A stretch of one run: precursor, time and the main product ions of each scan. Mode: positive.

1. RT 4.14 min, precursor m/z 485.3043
<x>114.1277 221.0806 374.2404 175.1188 203.0671 233.1621 288.2020 199.1085 261.1599 115.1302 185.0988 402.2724 245.1162 271.1721 263.1314 455.2453 227.1771 159.0863 247.1067 235.1286 142.0898 388.2461 375.2468 380.1476 203.0922 401.2791 114.0928 159.1124</x>
<abundance>100 24 18 11 11 11 6 6 6 5 5 5 5 4 4 4 4 4 4 3 3 3 3 3 3 3 3 2</abundance>

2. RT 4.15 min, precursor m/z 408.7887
<x>114.1301 100.1144 388.2569 233.1632 288.2024 261.1612 298.1814 120.0862 128.1100 185.1020 389.2618 156.1038 128.1446 261.1949 271.1757 253.1645 115.1289 302.2158 191.1418 403.2836 407.2122 406.2135 224.1656 289.2166 299.1921 262.1748 285.1710 339.2169</x>
<abundance>100 23 23 22 14 10 7 7 5 4 4 4 4 4 4 4 3 3 3 3 3 3 3 3 2 2 2 2</abundance>

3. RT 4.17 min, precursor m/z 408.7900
<x>114.1297 100.1147 233.1669 388.2576 120.0795 115.1341 288.1978 128.1086 185.1075 298.1857 302.2250 389.2606 402.2793 271.1755 175.1177 262.1102 267.1233 261.1598 189.1281 253.1654 262.1537 303.2188 289.1969 398.2694 383.1705 256.1652 130.0492 158.0956</x>
<abundance>100 46 29 20 9 9 9 9 8 8 4 4 4 4 3 3 3 3 3 3 3 3 3 3 3 3 3 3</abundance>

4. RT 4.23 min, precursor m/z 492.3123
<x>114.1289 221.0811 100.1139 388.2604 233.1649 115.1316 175.1202 203.0716 302.2176 245.1166 455.2459 261.1596 263.1264 120.0821 402.2712 185.1042 235.1323 289.1922 217.1188 222.0852 389.2633 234.1677 199.1121 285.1925 281.1401 246.1210 131.0858</x>
<abundance>100 24 17 16 10 9 8 7 6 6 6 5 5 5 4 4 4 4 4 4 4 3 3 3 2 2 2</abundance>

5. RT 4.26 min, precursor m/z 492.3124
<x>114.1297 221.0811 100.1132 388.2633 233.1645 245.1180 455.2524 203.0695 175.1199 302.2184 115.1322 261.1602 235.1347 120.0813 217.1228 263.1281 185.1028 199.1148 389.2673 285.1848 289.1904 402.2757 222.0837 465.2437 355.1113 175.0747 415.3091</x>
<abundance>100 28 18 14 9 7 7 7 7 7 6 6 5 5 5 5 5 4 4 4 4 3 3 3 2 2 2</abundance>

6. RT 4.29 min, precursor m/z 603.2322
<x>287.1255 339.0966 288.1285 303.1174 341.0934 339.1680 221.0797 340.1020 289.1317 305.1382</x>
<abundance>100 18 15 6 5 4 4 3 3 2</abundance>

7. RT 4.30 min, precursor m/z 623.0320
<x>540.0057 623.0316 477.9891 558.0148 475.9937 393.9697 455.9867 413.9767 415.9699 331.9518 541.0080 351.9604 289.9430 457.9818 287.9467 478.9882 395.9634 373.9640 329.9584 353.9541 291.9387 311.9480 333.9484 411.9800 352.9435 125.9916 559.0203 290.9277</x>
<abundance>100 89 43 36 27 25 20 16 15 12 11 10 7 7 5 5 5 4 4 4 4 4 4 4 4 4 4 4</abundance>

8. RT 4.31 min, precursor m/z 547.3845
<x>114.1291 289.1904 402.2730 115.1328 261.1979 128.1442 420.2843 290.1923 403.2805 146.1198</x>
<abundance>100 19 13 10 8 7 4 4 3 3</abundance>

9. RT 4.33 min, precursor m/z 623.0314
<x>623.0308 540.0051 477.9889 558.0148 475.9930 393.9704 455.9847 415.9712 413.9763 541.0079 331.9527 351.9602 457.9837 289.9427 269.9368 353.9553 478.9851 352.9438 287.9486 373.9655</x>
<abundance>100 94 35 31 21 20 17 15 12 11 10 7 7 5 4 4 4 4 4 4</abundance>

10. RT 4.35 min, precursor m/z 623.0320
<x>623.0336 540.0060 477.9908 558.0170 393.9711 475.9933 455.9875 415.9726 541.0118 413.9784 331.9543 351.9603 457.9847 289.9437 559.0204 353.9552 291.9399 333.9502 478.9872 373.9624 287.9479 290.9275</x>
<abundance>100 96 38 34 23 21 18 13 12 11 11 10 7 6 5 5 4 4 4 4 4 4</abundance>

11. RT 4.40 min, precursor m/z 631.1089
<x>631.1095 613.0968 300.0640 571.0840 614.1008 245.0449 301.0724 587.1154 258.0540 589.1033 572.0932 545.0974 570.1183 288.0610 615.1333 569.0982 287.0595 543.0919 302.0631 314.0414 588.1474 527.0936 546.1116 573.0986 229.0518 275.1914 544.1055 588.0871</x>
<abundance>100 93 83 56 38 29 26 21 19 17 16 14 13 11 10 9 8 8 8 8 8 8 7 7 7 7 7 7</abundance>

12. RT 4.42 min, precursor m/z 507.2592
<x>270.1590 302.1506 203.0645 298.1540 411.2374 157.0746 175.0675 271.1594 412.2381 205.0920 269.1090 441.1929 185.0645 299.1618 128.1449 251.1741 309.2113 469.1719 486.2092 233.1667 284.1266 100.1157 344.1369 390.1380 111.0577 229.1164 303.1553 505.2426</x>
<abundance>100 45 42 34 30 19 17 16 14 14 13 13 12 10 10 10 10 10 10 9 8 8 7 7 7 7 7 7</abundance>

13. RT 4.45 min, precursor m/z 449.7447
<x>270.1595 298.1528 159.1135 188.0715 302.1515 271.1657 159.0963 130.0652 411.2374 157.0743 269.1075 441.1905 327.1125 205.0941 353.1530 187.1072 299.1573 189.0739 448.2252 372.1328 160.1148 344.1385 303.1472 383.2368 354.1580 241.0047 447.2737 429.2086</x>
<abundance>100 70 63 27 25 23 21 19 17 16 14 14 11 11 11 9 8 8 7 7 7 6 6 6 6 5 5 5</abundance>

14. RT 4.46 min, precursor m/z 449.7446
<x>270.1590 298.1555 159.1131 188.0702 411.2388 302.1509 271.1649 157.0760 441.1862 130.0643 187.1120 299.1584 442.2030 412.2474 344.1454 227.1756 256.1346 159.0897 144.0825 303.1487 254.1671 141.1022 158.0772 269.1057 413.2169 160.1213 429.1948 211.1432</x>
<abundance>100 50 47 28 28 21 21 16 15 12 10 9 8 7 7 7 7 7 6 5 5 5 5 5 5 5 5 4</abundance>

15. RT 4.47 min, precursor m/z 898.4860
<x>411.2371 302.1508 712.3809 298.1547 713.3873 898.4793 270.1605 486.2154 441.1877 785.3971 303.1488 870.4838 415.2334 412.2392 714.3876 299.1586 205.0985 271.1647 211.1453 757.3938 544.2747 442.2066 429.1860 502.2281 244.1261 712.3004 416.2384 542.2483</x>
<abundance>100 95 94 55 39 38 38 30 24 19 19 19 18 17 14 14 13 12 12 11 9 8 7 7 7 6 6 6</abundance>

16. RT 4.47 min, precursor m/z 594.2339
<x>268.0948 221.0808 203.0713 245.1175 217.1225 269.0965 222.0852 263.1294 199.1104 281.1366 334.1412 246.1255 157.0987 296.0954 145.0653 235.1282 274.1392 177.0964 171.1130 175.0774 536.2005 201.1249 183.1121 150.1003 173.1313 189.1265 204.0726 270.1001</x>
<abundance>100 74 29 27 19 14 14 11 9 7 7 7 6 5 5 4 4 4 4 4 4 3 3 3 3 3 3 3</abundance>

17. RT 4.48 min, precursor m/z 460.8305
<x>211.1437 215.1761 324.2261 183.1484 213.1610 185.1646 325.2294 409.2797 184.1537 410.2797 216.1759 212.1459 298.2170 118.1235 296.1951 197.1664 201.1620 214.1624 395.2628 114.1281 211.0891 326.2336 339.2636 381.2877 280.2008 195.1120 281.2183 423.2895</x>
<abundance>100 81 72 46 30 29 19 16 15 12 7 7 7 7 6 6 6 6 5 4 4 4 4 4 4 3 3 3</abundance>

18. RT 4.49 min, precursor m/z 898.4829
<x>302.1483 712.3777 411.2397 298.1526 270.1581 713.3923 415.2333 486.2069 898.4916 271.1639 785.4010 441.1890 412.2397 870.4914 714.3961 545.2702 299.1556 409.2812 672.3110 183.1494 757.4036 429.1911 416.2405 544.2616 277.1758 839.4561 278.1910 786.3953</x>
<abundance>100 97 84 48 45 38 29 24 24 17 17 17 16 16 14 13 13 10 10 9 9 9 9 9 8 8 8 7</abundance>

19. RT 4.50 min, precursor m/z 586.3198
<x>586.3218 114.1296 147.0418 110.0707 245.0909 281.1833 273.1345 270.1426 276.0938 411.1055 318.2039 367.1134 558.0244 237.1045 298.1640 510.2961 233.0807 165.0834 255.1244 453.2596 277.1061 337.2236 426.1696 235.1349 162.1059 272.1244 474.0013 158.1042</x>
<abundance>100 16 7 7 5 5 5 5 5 5 5 5 5 5 5 4 4 4 4 4 4 4 4 4 4 4 4 4</abundance>

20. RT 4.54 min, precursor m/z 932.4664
<x>445.2209 746.3630 302.1490 332.1361 747.3644 446.2208 304.1457 932.4706 303.1498 333.1375 748.3818 486.2120 441.1921 791.3944 305.1541 116.0746 542.2744 544.2811 904.4879 415.2336 602.1370 211.1422 488.2123 561.2560 344.1360 447.2296 649.2966 417.2306</x>
<abundance>100 96 93 84 43 35 31 26 24 18 18 16 15 13 12 8 8 7 7 7 7 7 7 7 7 6 6 6</abundance>

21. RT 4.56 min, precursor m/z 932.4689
<x>746.3644 445.2242 302.1512 332.1375 747.3737 304.1436 932.4732 446.2226 904.4711 441.1932 486.2095 415.2329 303.1541 748.3770 183.1444 333.1490 873.4263 905.4863 633.2642 305.1437 487.2278 269.1090 820.3957 819.3721 442.2047 760.3370 654.2884 187.1048</x>
<abundance>100 98 74 73 42 32 30 24 18 15 12 12 12 12 11 9 7 7 7 7 7 6 6 6 6 6 6 6</abundance>

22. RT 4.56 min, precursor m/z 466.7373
<x>304.1446 159.1117 332.1386 157.0771 302.1465 120.0822 445.2251 188.0690 305.1468 130.0660 333.1384 446.2294 441.1794 353.1879 187.1106 201.1595 269.1058 327.1227 328.1121 303.1530 346.1085 114.1327 249.1477 160.1176 199.1033 215.1779 225.0832 133.0665</x>
<abundance>100 94 89 48 45 32 31 22 20 19 14 11 10 10 10 9 9 9 8 8 8 7 7 7 7 7 7 6</abundance>

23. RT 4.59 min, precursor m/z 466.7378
<x>304.1435 159.1133 332.1345 157.0752 302.1561 445.2260 120.0850 269.1106 413.1860 305.1546 160.1176 344.1427 188.0768 333.1396 443.2074 187.1086 239.1765 441.1912 183.1168 114.0983 446.2216 130.0638 341.1780 414.1847 227.1317 211.1441 266.1502 302.1259</x>
<abundance>100 77 51 38 35 29 22 20 20 20 19 19 17 16 13 12 12 11 10 10 10 10 10 10 9 9 9 8</abundance>

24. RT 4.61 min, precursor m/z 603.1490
<x>603.1483 302.0776 258.0512 559.1205 541.1165 303.0831 560.1362 259.0540 515.0953 542.1106 585.1425 229.0507 601.1367 523.1026 300.0659 284.0668 508.0764 257.0381 470.0674 516.1110 499.1031 526.0881 524.1167 601.2637 600.5598 567.1324 230.0496 568.1338</x>
<abundance>100 55 30 25 15 13 11 9 9 8 7 6 6 5 4 4 4 4 4 3 3 3 3 3 3 3 3 3</abundance>

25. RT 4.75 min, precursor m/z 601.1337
<x>599.1171 300.0655 557.1056 601.1324 258.0519 558.1114 515.1069 302.0821 559.1149 301.0611 556.1009 229.0483 221.0823 486.1093 557.2696 568.1014 259.0508 516.0925 335.2268 114.1307 325.1320 257.0443 379.0982 541.1144 140.1433 353.1716 599.5596 348.2694</x>
<abundance>100 93 93 84 77 32 23 23 21 17 10 9 9 9 9 9 9 8 8 8 8 7 7 7 7 7 7 6</abundance>

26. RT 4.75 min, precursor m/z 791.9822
<x>114.1281 557.2746 529.3744 302.1463 558.2845 712.3802 402.2770 530.3803 559.2808 273.1486 303.1559 295.1290 411.2378 713.3807 261.1909 289.1820 115.1377 539.2802 403.2679 343.1396 539.2523 575.2768 383.2313 298.1429 567.3489 325.1289 423.1292 447.2770</x>
<abundance>100 62 46 36 34 31 25 15 14 12 12 11 11 10 10 8 8 8 7 7 7 6 6 6 6 6 6 6</abundance>

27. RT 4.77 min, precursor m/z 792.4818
<x>114.1298 529.3732 302.1477 712.3823 402.2680 713.3837 261.1950 403.2792 303.1504 530.3777 115.1295 411.2344 557.2782 388.2491 407.2548 503.2758 221.0813 415.2444 143.0674 181.0720 290.1722 558.2942 370.2435 289.1880 731.4594 374.2475 201.1260 313.0631</x>
<abundance>100 38 33 23 19 13 11 10 9 8 7 6 6 6 5 5 5 5 5 5 5 4 4 4 4 4 4 4</abundance>

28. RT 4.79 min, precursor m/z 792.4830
<x>114.1293 402.2764 302.1464 529.3665 712.3879 530.3745 599.1142 178.0650 411.2360 289.1849 792.4714 600.1239 554.2880 673.0745 415.2455 713.3693 302.0732 231.0106 270.1601 567.1933 188.0693 669.1829 353.1289 262.1828 622.1000 207.0996 264.1249 435.1941</x>
<abundance>100 34 34 30 22 19 19 15 15 14 12 12 11 11 10 9 9 9 9 9 8 8 8 8 8 7 7 7</abundance>

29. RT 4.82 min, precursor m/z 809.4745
<x>114.1293 529.3746 402.2715 302.1528 515.3584 746.3727 289.1972 445.2249 747.3611 809.4721 530.3801 303.1587 412.2337 263.1277 100.1146 525.3030 332.1318 403.2746 599.1034 333.1366 371.2309 281.1403 600.1120 290.1994 334.1606 219.1364 261.1906 187.0662</x>
<abundance>100 38 32 30 21 15 15 14 14 14 11 11 8 8 7 6 6 5 5 4 4 4 4 4 4 4 4 4</abundance>

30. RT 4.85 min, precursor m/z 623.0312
<x>540.0050 623.0308 477.9878 558.0160 475.9926 393.9698 455.9866 413.9745 415.9726 331.9541 541.0076 289.9435 351.9609 457.9840 290.9255 269.9362 559.0207 287.9486 478.9865 373.9639 395.9660 353.9541 291.9375 329.9569 125.9924 311.9477</x>
<abundance>100 97 36 32 23 23 19 15 14 13 11 7 7 6 6 5 5 5 5 5 4 4 4 4 4 3</abundance>

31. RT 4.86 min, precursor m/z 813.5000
<x>114.1287 402.2726 289.1903 515.3619 813.4993 525.3168 516.3572 412.2316 221.0787 227.1737 261.1966 281.1383 403.2816 290.1926 263.1285 413.2368 357.2123 235.1317 142.0837 245.1170 337.1561 497.3198 114.0928 217.1211 404.2852 453.1907 242.1505 498.3339</x>
<abundance>100 54 35 33 29 17 16 14 13 12 11 10 9 8 7 7 6 6 5 4 4 4 4 4 4 3 3 3</abundance>

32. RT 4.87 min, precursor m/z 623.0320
<x>540.0057 623.0320 477.9890 558.0168 475.9917 393.9709 455.9879 415.9729 413.9758 331.9536 541.0078 351.9599 289.9421 457.9871 353.9570 291.9371 269.9376 478.9897 287.9474 373.9652 395.9651 559.0208 333.9487 329.9586 290.9266 349.9639</x>
<abundance>100 92 38 33 25 25 22 18 17 14 12 8 7 7 6 6 5 5 5 5 4 4 4 4 4 4</abundance>

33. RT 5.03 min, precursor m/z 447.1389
<x>337.1517 338.1539 269.0873 268.0772 240.0949 219.0368 309.1548 198.1336 253.1741 179.1459 427.2195 199.1501 202.1052 251.1414 207.1235 314.1469 128.1489 105.0743 131.0886 171.1147 102.0889 227.1681 246.1254 357.1849 119.0926 427.2654 247.1248 386.2348</x>
<abundance>100 19 11 5 4 4 4 4 4 4 4 3 3 3 3 3 3 2 2 2 2 2 2 2 2 2 2 2</abundance>

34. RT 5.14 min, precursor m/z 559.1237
<x>258.0551 559.1219 515.0951 221.0803 245.1147 259.0577 516.0908 319.0980 242.1093 557.1099 302.0848 263.1174 229.0536 281.1388 341.1873 557.2782 203.0691 199.1104 175.0785 227.1159 509.0901 261.1158 524.0956 517.1022 131.0800 167.0226 296.2078 189.0589</x>
<abundance>100 81 44 31 29 26 24 19 19 17 16 16 15 15 13 13 12 11 10 10 10 9 9 8 8 8 8 8</abundance>

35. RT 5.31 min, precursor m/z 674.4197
<x>245.0832 201.0932 246.0882 186.0708 247.0822 202.0986 142.0210</x>
<abundance>100 15 15 6 4 4 3</abundance>

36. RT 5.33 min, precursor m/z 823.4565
<x>370.1971 257.1141 455.2527 369.2132 258.1173 456.2527 342.2021 371.1991 284.1615 128.0710 266.1503 499.3152 372.1877 271.1284 247.1111 283.1781 102.0584 343.2000 384.2320 256.1248 356.1881 527.6725 287.0616 358.2430 201.1193 102.0961 367.2285 349.1772</x>
<abundance>100 94 43 17 17 16 15 13 13 12 7 5 5 4 4 4 3 3 3 3 3 3 3 3 3 3 3 3</abundance>

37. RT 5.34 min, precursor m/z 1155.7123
<x>1155.7157 257.1272 169.1032 211.1495 226.1209 217.1374 221.0926 503.2408 396.1692 834.8503 811.8087 622.3593 293.2178 376.1821 257.0860 525.2497 330.1985 741.4405 229.1565 243.1113 472.2892 540.2902 616.8359 103.0616 197.1338 531.2990 671.3285 336.2279</x>
<abundance>100 7 6 5 5 4 4 4 4 4 4 4 4 4 4 4 4 3 3 3 3 3 3 3 3 3 3 3</abundance>

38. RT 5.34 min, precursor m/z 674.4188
<x>245.0833 246.0836 437.1925 201.0930 247.0813 186.0690 370.2026 369.2008 202.1002 438.1938 257.1137 266.1573 101.0763 270.1476 271.1341 256.1902 383.1815 109.0499 237.1486 319.1590 349.1475 351.1874 328.8940 348.2149 142.0206 183.1523 221.1560 547.2181</x>
<abundance>100 22 16 12 10 8 6 6 6 6 5 5 5 5 4 4 3 3 3 3 3 3 3 3 3 3 3 3</abundance>

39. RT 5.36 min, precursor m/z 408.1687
<x>149.0598 315.1097 259.0479 121.0287 287.0785 297.1001 150.0632 217.0830 167.0706 316.1137 195.1021 241.0369 260.0505 313.0940 277.0573 269.0678 122.0314 288.0826 279.0887 205.0171 223.0278</x>
<abundance>100 46 39 26 17 9 8 7 6 5 5 5 4 3 3 3 2 2 2 2 2</abundance>

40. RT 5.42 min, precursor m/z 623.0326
<x>540.0047 623.0315 477.9890 558.0174 393.9690 455.9851 475.9932 413.9764 415.9725 331.9533 541.0093 351.9588 289.9425 457.9804 287.9462 353.9530 478.9839 333.9456 290.9237 329.9586 395.9666 416.9665 559.0216</x>
<abundance>100 88 37 32 21 19 18 14 13 11 11 7 6 6 4 4 4 4 4 4 4 3 3</abundance>

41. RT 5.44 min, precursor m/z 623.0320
<x>540.0065 623.0334 477.9900 558.0186 393.9710 475.9944 455.9892 413.9763 331.9534 415.9727 541.0103 351.9598 289.9436 457.9840 290.9284 291.9387 329.9585 559.0202 287.9464 269.9361 333.9507 353.9564 311.9491 395.9638 125.9927 373.9655 391.9743 478.9860</x>
<abundance>100 84 40 35 26 23 19 16 14 14 11 9 8 6 5 5 5 4 4 4 4 4 4 4 4 3 3 3</abundance>

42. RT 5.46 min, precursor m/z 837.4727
<x>271.1293 384.2137 469.2696 142.0844 370.1994 470.2658 385.2195 369.2130 183.1496 437.1978 102.0567 272.1315 169.0968 257.1226 238.1613 310.1649 356.2143 243.1463 451.1914 372.1900 471.2522 166.0841 196.1463 455.2555 214.1168 411.2104 643.2842 353.1879</x>
<abundance>100 91 33 17 16 16 15 10 10 9 9 8 8 7 7 7 7 7 6 6 6 6 6 6 6 6 6 5</abundance>

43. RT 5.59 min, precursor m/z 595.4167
<x>310.2114 197.1296 395.2628 169.1333 271.1287 201.1591 311.2171 396.2715 324.2205 211.1401 337.2722 198.1273 384.2145 183.1491 483.2824 593.3246 213.1229 367.2716 202.1621 101.0721 325.2358 484.2839 368.2619 409.2805 118.1226 215.1766 411.2552 380.2000</x>
<abundance>100 87 33 22 21 20 16 13 12 11 11 10 10 8 8 7 7 6 6 6 6 5 5 5 5 5 5 4</abundance>

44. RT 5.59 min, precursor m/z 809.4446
<x>257.1141 356.1817 441.2321 370.1990 258.1128 369.2085 455.2556 328.1897 357.1810 284.1579 128.0708 372.1991 442.2313 353.2166 268.1694 183.1515 371.2058 335.2296 226.1194 242.1088 185.0973 342.1924 349.2331 243.1015 456.2452 341.2260 267.1810 269.1595</x>
<abundance>100 77 40 26 19 16 12 12 12 9 8 8 7 6 6 5 5 5 5 5 4 4 4 3 3 3 3 3</abundance>

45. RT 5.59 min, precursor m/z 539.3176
<x>271.1295 211.1442 324.2273 384.2116 183.1496 142.0864 243.1339 215.1393 114.0934 102.0563 272.1300 102.0923 256.1281 483.2823 184.1478 409.2803 242.1161 356.2110 212.1485 385.2201 143.0879 410.2876 325.2306 342.2025 128.0746 244.1393 273.1314 484.2998</x>
<abundance>100 74 44 42 42 41 24 23 21 21 19 19 15 14 10 9 9 7 7 7 6 6 5 5 5 5 5 5</abundance>

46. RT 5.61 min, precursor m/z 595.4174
<x>310.2129 197.1265 211.1441 395.2672 183.1520 201.1591 169.1334 311.2177 271.1256 324.2273 409.2796 396.2687 116.0717 215.1739 484.2786 212.1467 142.0886 256.1264 243.1310 255.1761 242.1151 367.2631 368.2527 189.1304 199.1768 337.2710 187.0755 584.8344</x>
<abundance>100 94 53 41 38 35 34 25 19 19 15 14 11 11 11 11 10 10 10 9 9 9 8 7 7 7 7 6</abundance>

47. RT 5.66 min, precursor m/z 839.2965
<x>431.1419 337.1533 432.1464 271.1275 384.2114 433.1401 241.0064 341.1792 469.2641 384.1478 142.0866 383.1419 256.1225 272.1322 381.2507 296.1928 470.2679 256.0312 385.2115 257.1218 284.1665 434.1390 214.1551 369.2112 363.0871 102.0550 263.1299 427.2291</x>
<abundance>100 28 27 18 17 12 9 8 5 5 4 4 4 4 4 3 3 3 3 3 3 3 3 2 2 2 2 2</abundance>

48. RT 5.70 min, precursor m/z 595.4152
<x>211.1438 310.2125 324.2277 197.1285 169.1335 183.1480 201.1597 395.2673 409.2831 311.2151 212.1479 325.2305 187.1456 198.1338 271.1306 184.1522 485.2621 257.1114 409.2333 215.1746 255.1661 241.1220 270.1487 396.2629 199.1849 410.2828 367.2751 202.1653</x>
<abundance>100 83 78 70 38 36 36 35 20 19 17 15 12 9 8 8 8 7 7 7 6 6 6 6 5 5 5 5</abundance>

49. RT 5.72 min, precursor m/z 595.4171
<x>310.2106 197.1287 201.1577 395.2637 169.1326 183.1492 311.2120 324.2244 211.1455 337.1512 396.2665 270.1458 593.3558 271.1315 215.1783 369.2101 409.2779 202.1670 198.1319 593.8449 215.1414 296.1932 256.1254 170.1365 367.2668 368.2574 223.1415 228.1318</x>
<abundance>100 91 43 33 31 18 18 16 15 12 11 8 7 7 6 6 5 5 5 5 5 4 4 4 4 4 4 4</abundance>

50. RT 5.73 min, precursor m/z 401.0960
<x>337.1503 269.0852 268.0823 338.1523 115.9620 321.0687 359.2130 294.0808 110.9428 307.9535 207.9191 123.1208 113.0717 223.1992 221.1312 397.2231 199.1459 147.0064 162.0407 325.1324 342.2839 296.2941 335.0408 197.1248 303.1497 262.1163 216.9809 202.1216</x>
<abundance>100 16 15 13 7 6 4 4 4 4 4 3 3 3 3 3 3 3 3 3 3 3 3 3 3 3 3 3</abundance>

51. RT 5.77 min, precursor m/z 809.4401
<x>257.1131 356.1823 441.2337 370.1985 357.1836 355.1979 256.1294 284.1600 258.1178 128.0729 369.2156 455.2510 442.2403 328.1866 440.2528 268.1660 342.2018 371.1997 266.1504 102.0568 185.0926 353.2162 456.2575 169.0975 285.1689 314.1711 257.0724 358.1841</x>
<abundance>100 69 34 21 15 14 14 13 11 10 10 10 9 8 8 6 6 6 5 5 5 4 4 3 3 3 2 2</abundance>

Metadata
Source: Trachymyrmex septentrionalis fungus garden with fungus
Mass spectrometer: maXis
Study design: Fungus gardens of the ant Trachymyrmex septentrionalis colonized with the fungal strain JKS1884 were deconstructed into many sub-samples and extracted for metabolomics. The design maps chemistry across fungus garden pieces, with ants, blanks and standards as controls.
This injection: strain: JKS1884; material: fungus garden; method: C18 reverse phase, ESI positive, maXis Q-TOF; extract: dichloromethane-methanol 2:1
Project: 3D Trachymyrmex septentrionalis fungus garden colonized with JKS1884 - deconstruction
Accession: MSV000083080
